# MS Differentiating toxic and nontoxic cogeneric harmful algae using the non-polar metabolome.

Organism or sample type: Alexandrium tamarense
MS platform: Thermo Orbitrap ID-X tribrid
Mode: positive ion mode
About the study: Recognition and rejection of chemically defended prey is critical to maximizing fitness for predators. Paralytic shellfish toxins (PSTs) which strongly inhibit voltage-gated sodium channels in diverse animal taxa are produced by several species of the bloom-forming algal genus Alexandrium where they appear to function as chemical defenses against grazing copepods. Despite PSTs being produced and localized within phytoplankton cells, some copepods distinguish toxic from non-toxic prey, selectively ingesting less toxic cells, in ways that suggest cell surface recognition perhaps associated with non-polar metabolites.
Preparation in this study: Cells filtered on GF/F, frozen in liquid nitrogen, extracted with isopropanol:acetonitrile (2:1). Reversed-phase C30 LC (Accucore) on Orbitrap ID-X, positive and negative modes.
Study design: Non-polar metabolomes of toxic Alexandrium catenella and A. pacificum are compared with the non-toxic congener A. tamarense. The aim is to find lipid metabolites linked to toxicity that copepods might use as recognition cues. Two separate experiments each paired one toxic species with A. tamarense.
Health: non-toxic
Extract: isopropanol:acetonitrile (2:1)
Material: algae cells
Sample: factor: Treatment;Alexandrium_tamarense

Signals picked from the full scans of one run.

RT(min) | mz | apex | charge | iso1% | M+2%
1.56 | 303.196 | 5.7e5 | 1 | 23 | -
1.56 | 348.253 | 5.4e5 | 1 | 19 | -
1.57 | 400.306 | 2.7e6 | 1 | 22 | -
1.57 | 374.342 | 2.5e6 | 1 | 29 | 5
1.57 | 484.324 | 2.0e6 | 1 | 26 | -
1.57 | 646.326 | 5.7e5 | 1 | 27 | -
1.57 | 365.269 | 5.6e5 | 1 | 32 | -
1.57 | 305.211 | 4.2e5 | - | - | -
1.58 | 907.698 | 3.1e6 | 1 | 53 | 17
1.58 | 929.680 | 1.7e6 | 1 | 56 | 19
1.59 | 476.358 | 5.9e5 | - | - | -
1.59 | 384.274 | 4.8e5 | 1 | 20 | -
1.61 | 316.321 | 2.5e6 | 1 | 23 | -
1.61 | 412.306 | 4.1e5 | 1 | 34 | -
1.63 | 584.356 | 1.1e6 | 1 | 46 | -
1.63 | 546.364 | 6.0e5 | 1 | 46 | -
1.64 | 341.232 | 2.9e6 | 1 | 24 | -
1.64 | 277.180 | 2.1e6 | 1 | 20 | -
1.64 | 708.411 | 1.0e6 | 1 | 43 | -
1.64 | 928.621 | 8.1e5 | 1 | 51 | 14
1.64 | 385.270 | 6.7e5 | - | - | -
1.64 | 414.321 | 5.0e5 | 1 | 22 | -
1.64 | 972.647 | 4.1e5 | 1 | 45 | -
1.64 | 473.327 | 3.9e5 | 2 | 68 | -
1.64 | 249.185 | 3.6e5 | - | - | -
1.65 | 337.237 | 2.5e6 | 1 | 22 | -
1.65 | 884.594 | 1.4e6 | 1 | 56 | 17
1.65 | 363.214 | 1.2e6 | 1 | 18 | -
1.65 | 358.259 | 1.2e6 | 1 | 23 | -
1.65 | 680.379 | 5.9e5 | 1 | 59 | 11
1.65 | 451.314 | 4.3e5 | 2 | 35 | -
1.66 | 840.568 | 2.8e6 | 1 | 45 | 13
1.67 | 421.233 | 7.4e5 | 1 | 19 | -
1.67 | 512.379 | 3.5e5 | 1 | 33 | -
1.68 | 301.141 | 1.2e6 | 1 | 15 | -
1.68 | 324.217 | 4.6e5 | 1 | 26 | -
1.68 | 868.469 | 4.0e5 | 1 | 42 | -
1.68 | 354.984 | 2.6e6 | 1 | 3 | 18
1.68 | 205.086 | 1.3e6 | 1 | 12 | -
1.68 | 704.516 | 4.5e5 | 1 | 47 | -
1.68 | 150.027 | 3.8e5 | - | - | -
1.69 | 660.489 | 8.5e5 | 1 | 37 | -
1.71 | 374.342 | 1.9e6 | 1 | 21 | -
1.71 | 616.463 | 1.7e6 | 1 | 37 | -
1.71 | 652.343 | 5.5e5 | 1 | 43 | -
1.71 | 865.541 | 3.4e5 | - | - | -
1.72 | 1145.722 | 3.0e6 | 1 | 73 | 26
1.72 | 173.448 | 5.9e5 | - | - | -
1.72 | 377.269 | 4.0e5 | - | - | -
1.72 | 558.602 | 4.0e5 | - | - | -
1.72 | 566.185 | 3.9e5 | - | - | -
1.72 | 516.389 | 3.7e5 | - | - | -
1.73 | 488.358 | 2.4e6 | 1 | 30 | -
1.73 | 556.348 | 2.4e6 | 1 | 29 | 6
1.73 | 581.399 | 9.3e5 | - | - | -
1.73 | 173.449 | 5.9e5 | - | - | -
1.73 | 489.340 | 4.4e5 | - | - | -
1.74 | 444.332 | 1.3e6 | 1 | 27 | -
1.74 | 445.314 | 9.7e5 | - | - | -
1.74 | 512.416 | 8.9e5 | 1 | 19 | -
1.74 | 646.395 | 6.7e5 | 1 | 47 | -
1.74 | 376.357 | 4.2e5 | 1 | 41 | -
1.74 | 561.304 | 4.0e5 | - | - | -
1.75 | 468.389 | 2.5e6 | 1 | 32 | -
1.75 | 401.287 | 1.4e6 | 1 | 19 | -
1.75 | 423.332 | 8.9e5 | - | - | -
1.75 | 598.395 | 4.4e5 | 1 | 40 | -
1.75 | 400.306 | 4.4e5 | - | - | -
1.75 | 495.333 | 3.6e5 | - | - | -
1.75 | 409.274 | 3.5e5 | - | - | -
1.76 | 422.384 | 1.3e6 | 1 | 20 | -
1.76 | 357.261 | 1.1e6 | 1 | 15 | -
1.76 | 520.384 | 7.7e5 | - | - | -
1.76 | 466.410 | 6.2e5 | 1 | 31 | -
1.76 | 560.380 | 5.0e5 | - | - | -
1.76 | 472.363 | 3.6e5 | - | - | -
1.77 | 308.280 | 1.5e6 | 1 | 19 | -
1.77 | 752.473 | 7.5e5 | 1 | 46 | -
1.77 | 596.343 | 6.2e5 | - | - | -
1.77 | 313.235 | 5.3e5 | - | - | -
1.78 | 384.311 | 5.2e5 | 1 | 17 | -
1.80 | 692.416 | 2.9e6 | 1 | 43 | 12
1.80 | 664.384 | 1.3e6 | 1 | 41 | -
1.80 | 734.463 | 3.7e5 | 1 | 44 | -
1.80 | 708.411 | 1.5e6 | 1 | 39 | 11
1.80 | 476.358 | 1.4e6 | 1 | 23 | -
1.80 | 680.379 | 8.9e5 | 1 | 36 | 11
1.80 | 641.420 | 8.0e5 | 1 | 43 | 9
1.80 | 482.332 | 8.0e5 | 1 | 22 | -
1.80 | 487.288 | 3.8e5 | 1 | 29 | -
1.80 | 514.374 | 3.6e5 | 1 | 31 | -
1.80 | 303.253 | 3.4e5 | 1 | 28 | -
1.81 | 568.387 | 4.7e5 | 2 | 40 | -
1.81 | 590.400 | 4.0e5 | 2 | 64 | -
1.81 | 660.411 | 3.3e5 | 1 | 34 | -
1.82 | 612.411 | 2.1e6 | 1 | 38 | 8
1.82 | 544.363 | 2.0e6 | 1 | 36 | 25
1.83 | 986.662 | 6.0e5 | 1 | 41 | 14
1.83 | 524.361 | 5.5e5 | 2 | 54 | -
1.83 | 1030.688 | 4.1e5 | 1 | 50 | 17
1.84 | 564.390 | 1.7e6 | 1 | 35 | 6
1.84 | 702.500 | 6.1e5 | 1 | 32 | -
1.84 | 502.348 | 5.5e5 | 2 | 49 | -
1.84 | 326.378 | 3.7e5 | 1 | 31 | -
1.85 | 679.276 | 1.7e6 | 1 | 43 | 9
1.85 | 658.474 | 1.1e6 | 1 | 28 | -
1.85 | 942.636 | 7.9e5 | 1 | 61 | 19
1.85 | 669.340 | 5.2e5 | 1 | 45 | -
1.85 | 480.335 | 4.4e5 | 2 | 59 | -
1.86 | 520.384 | 3.2e6 | 1 | 30 | 4
1.86 | 614.447 | 1.8e6 | 1 | 32 | -
1.86 | 448.291 | 1.4e6 | 1 | 25 | -
1.86 | 284.331 | 1.2e6 | 1 | 19 | -
1.86 | 898.610 | 1.1e6 | 1 | 51 | 14
1.86 | 403.233 | 4.4e5 | 1 | 18 | -
1.86 | 343.332 | 3.6e5 | - | - | -
1.86 | 458.322 | 3.5e5 | 2 | 48 | -
1.87 | 570.421 | 2.5e6 | 1 | 33 | 4
1.87 | 854.584 | 1.5e6 | 1 | 56 | 14
1.88 | 526.395 | 2.8e6 | 1 | 28 | 4
1.88 | 766.531 | 2.5e6 | 1 | 47 | 10
1.88 | 810.558 | 2.0e6 | 1 | 50 | 15
1.89 | 722.505 | 2.7e6 | 1 | 37 | 8
1.89 | 307.227 | 1.6e6 | 1 | 19 | -
1.89 | 482.369 | 1.6e6 | 1 | 24 | -
1.89 | 352.285 | 9.6e5 | 1 | 22 | -
1.89 | 346.347 | 5.2e5 | 1 | 29 | -
1.89 | 395.277 | 3.9e5 | - | - | -
1.89 | 510.400 | 3.5e5 | 1 | 38 | -
1.90 | 512.356 | 8.5e5 | 1 | 28 | -
1.90 | 418.353 | 7.0e5 | 1 | 22 | -
1.91 | 678.479 | 2.6e6 | 1 | 40 | 7
1.91 | 712.442 | 2.1e6 | 1 | 47 | 10
1.91 | 701.246 | 9.3e5 | 1 | 47 | -
1.91 | 428.337 | 5.2e5 | 1 | 29 | -
1.91 | 626.426 | 4.4e5 | 1 | 36 | -
1.91 | 466.374 | 4.0e5 | 1 | 27 | -
1.91 | 663.170 | 3.9e5 | 1 | 39 | -
1.91 | 586.453 | 3.8e5 | 1 | 43 | -
1.91 | 422.348 | 3.5e5 | 1 | 32 | -
1.92 | 634.453 | 2.5e6 | 1 | 39 | 6
1.92 | 582.364 | 8.4e5 | 1 | 24 | -
1.92 | 542.426 | 4.4e5 | 1 | 27 | -
1.92 | 590.426 | 2.4e6 | 1 | 32 | -
1.92 | 365.248 | 1.4e6 | 1 | 25 | -
1.92 | 474.358 | 1.3e6 | 1 | 23 | -
1.92 | 1265.374 | 4.7e5 | 1 | 71 | 49
1.93 | 546.400 | 2.0e6 | 1 | 32 | 4
1.93 | 581.399 | 1.5e6 | 1 | 45 | 11
1.93 | 730.441 | 1.4e6 | 1 | 38 | 9
1.93 | 647.175 | 1.3e6 | 1 | 44 | 19
1.93 | 438.343 | 8.7e5 | 1 | 25 | -
1.93 | 666.220 | 8.0e5 | 1 | 45 | 15
1.93 | 726.458 | 4.9e5 | 1 | 43 | -
1.93 | 646.416 | 4.1e5 | 1 | 32 | -
1.93 | 498.400 | 3.6e5 | 1 | 31 | -
1.94 | 391.263 | 2.9e6 | 1 | 32 | 4
1.94 | 685.251 | 2.4e6 | 1 | 45 | 16
1.94 | 625.193 | 1.6e6 | 1 | 42 | 14
1.94 | 1249.379 | 1.2e6 | 1 | 91 | 57
1.94 | 402.358 | 8.2e5 | 1 | 25 | -
1.94 | 670.251 | 6.5e5 | 1 | 50 | 11
1.94 | 390.255 | 6.2e5 | - | - | -
1.94 | 454.374 | 4.3e5 | 1 | 29 | -
1.95 | 502.374 | 1.6e6 | 1 | 27 | -
1.95 | 642.220 | 7.7e5 | 1 | 53 | 15
1.95 | 760.542 | 6.3e5 | 1 | 42 | -
1.95 | 492.353 | 3.5e5 | 1 | 43 | -
1.96 | 716.516 | 1.4e6 | 1 | 40 | 6
1.96 | 458.348 | 1.2e6 | 1 | 25 | -
1.96 | 556.384 | 8.7e5 | 1 | 28 | -
1.96 | 394.316 | 7.5e5 | 1 | 21 | -
1.96 | 486.379 | 3.9e5 | 1 | 32 | -
1.97 | 456.368 | 2.8e6 | 1 | 27 | -
1.97 | 470.384 | 1.7e6 | 1 | 30 | -
1.97 | 505.393 | 1.3e6 | - | - | -
1.97 | 373.253 | 9.2e5 | 1 | 37 | -
1.97 | 365.269 | 6.9e5 | - | - | -
1.97 | 442.353 | 4.7e5 | 1 | 30 | -
1.98 | 672.489 | 3.3e6 | 1 | 30 | -
1.98 | 337.237 | 1.2e6 | 1 | 23 | -
1.98 | 369.264 | 1.1e6 | 1 | 22 | -
1.98 | 325.358 | 1.1e6 | 1 | 19 | -
1.98 | 386.290 | 9.6e5 | 1 | 24 | -
1.98 | 402.300 | 6.9e5 | - | - | -
1.98 | 391.246 | 6.1e5 | - | - | -
1.98 | 656.416 | 5.3e5 | 1 | 39 | -
1.98 | 305.211 | 4.6e5 | - | - | -
1.98 | 433.274 | 4.6e5 | 1 | 41 | -
1.99 | 677.424 | 2.4e6 | - | - | -
1.99 | 590.390 | 1.4e6 | 1 | 34 | -
1.99 | 357.242 | 7.4e5 | 1 | 21 | -
1.99 | 686.448 | 4.1e5 | - | - | -
1.99 | 630.421 | 3.8e5 | 1 | 46 | -
2.00 | 719.471 | 4.4e5 | - | - | -
2.00 | 966.582 | 3.6e5 | 1 | 47 | -
2.01 | 840.478 | 2.4e6 | 1 | 52 | 10
2.01 | 580.343 | 3.9e5 | - | - | -
2.02 | 1001.722 | 1.7e6 | 1 | 71 | -
2.02 | 908.652 | 4.8e5 | 1 | 48 | -
